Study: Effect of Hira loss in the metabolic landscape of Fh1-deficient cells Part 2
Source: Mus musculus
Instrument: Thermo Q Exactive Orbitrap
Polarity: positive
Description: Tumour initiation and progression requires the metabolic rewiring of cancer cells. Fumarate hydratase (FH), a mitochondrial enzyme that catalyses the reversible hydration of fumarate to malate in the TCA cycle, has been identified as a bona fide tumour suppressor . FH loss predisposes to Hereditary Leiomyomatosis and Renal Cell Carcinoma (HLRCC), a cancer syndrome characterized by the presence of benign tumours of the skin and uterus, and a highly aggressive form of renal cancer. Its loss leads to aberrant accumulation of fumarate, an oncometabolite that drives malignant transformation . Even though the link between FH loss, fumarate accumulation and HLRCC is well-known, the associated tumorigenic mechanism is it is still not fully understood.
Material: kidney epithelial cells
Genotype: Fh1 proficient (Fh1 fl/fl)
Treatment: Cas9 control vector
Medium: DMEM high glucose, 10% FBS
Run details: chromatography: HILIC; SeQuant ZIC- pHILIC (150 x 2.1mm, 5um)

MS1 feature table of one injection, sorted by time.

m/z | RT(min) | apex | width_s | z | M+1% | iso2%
212.106 | 22.71 | 2.9e5 | 27 | - | - | -
98.984 | 22.84 | 7.6e5 | 14 | - | - | -
212.078 | 22.84 | 1.2e5 | 33 | - | - | -
102.128 | 22.86 | 1.4e6 | 28 | - | - | -
114.066 | 22.86 | 6.0e5 | 297 | - | - | -
212.104 | 23.01 | 2.1e5 | 40 | - | - | -
212.065 | 23.01 | 1.2e5 | 19 | - | - | -
326.378 | 23.05 | 3.5e5 | 50 | 1 | 26 | -
214.253 | 23.14 | 1.3e5 | 73 | - | - | -
98.984 | 23.18 | 7.1e5 | 14 | - | - | -
98.984 | 23.29 | 7.3e5 | 17 | - | - | -
102.128 | 23.37 | 1.4e6 | 15 | - | - | -
114.091 | 23.37 | 1.3e6 | 70 | - | - | -
212.105 | 23.39 | 2.3e5 | 74 | - | - | -
332.331 | 23.48 | 4.2e5 | 52 | 1 | 28 | -
163.133 | 23.52 | 1.2e6 | 82 | - | - | -
102.128 | 23.54 | 1.4e6 | 89 | - | - | -
114.091 | 23.54 | 1.3e6 | 76 | - | - | -
88.076 | 23.54 | 7.3e5 | 31 | - | - | -
304.300 | 23.56 | 5.2e5 | 43 | - | - | -
228.268 | 23.60 | 1.0e6 | 31 | 1 | 17 | -
305.303 | 23.67 | 1.3e5 | 43 | - | - | -
212.105 | 23.80 | 2.1e5 | 62 | - | - | -
98.984 | 23.82 | 7.1e5 | 10 | - | - | -
88.076 | 23.92 | 6.8e5 | 27 | - | - | -
98.984 | 24.09 | 6.9e5 | 13 | - | - | -
88.076 | 24.28 | 6.2e5 | 10 | 1 | 7 | -
98.984 | 24.43 | 6.2e5 | 8 | - | - | -
124.087 | 24.52 | 3.8e5 | 160 | - | - | -
98.984 | 24.56 | 7.0e5 | 6 | - | - | -
98.984 | 24.71 | 6.8e5 | 10 | - | - | -
163.133 | 24.77 | 1.1e6 | 9 | - | - | -
88.076 | 24.81 | 6.7e5 | 23 | - | - | -
